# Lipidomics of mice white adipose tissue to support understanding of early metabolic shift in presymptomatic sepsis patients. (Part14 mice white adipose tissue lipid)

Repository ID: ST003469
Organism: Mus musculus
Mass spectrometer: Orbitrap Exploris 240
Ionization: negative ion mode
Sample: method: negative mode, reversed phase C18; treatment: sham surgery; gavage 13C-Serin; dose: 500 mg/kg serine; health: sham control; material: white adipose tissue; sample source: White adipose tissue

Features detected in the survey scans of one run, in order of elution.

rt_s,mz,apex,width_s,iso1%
474,869.165,4.6e5,9,83
475,803.105,9.9e5,8,75
475,947.181,3.5e5,10,-
475,1026.521,3.3e5,11,-
475,622.505,3.1e5,8,45
475,729.416,3.0e5,7,40
475,878.591,2.2e5,10,-
475,898.569,2.1e5,10,-
475,880.537,1.9e5,9,-
475,879.193,1.5e6,8,83
475,567.088,1.1e6,7,48
475,521.082,9.5e5,7,49
475,863.162,4.2e5,7,81
475,728.283,4.2e5,8,40
475,864.575,4.0e5,9,52
475,818.546,3.8e5,10,-
476,738.313,3.8e5,8,45
476,225.897,3.3e5,22,-
477,896.563,1.2e6,10,52
477,958.533,6.3e5,10,53
477,964.550,2.5e5,12,53
477,806.495,6.6e5,10,54
478,786.529,8.9e5,12,55
478,868.465,4.3e5,10,56
480,936.453,1.9e5,10,-
481,764.545,1.3e6,6,45
481,580.494,3.3e5,8,52
482,854.590,9.1e5,9,50
483,1092.103,5.3e5,8,82
483,1090.105,4.5e5,10,92
483,1065.212,2.9e5,6,-
483,768.554,2.7e5,7,51
483,1072.181,2.0e5,8,-
483,1047.116,3.1e5,17,-
483,1073.178,2.7e5,8,-
483,782.495,2.1e5,8,-
483,1068.067,1.9e5,6,-
484,304.914,4.4e5,25,-
484,837.584,2.7e5,9,-
484,288.936,1.9e5,23,-
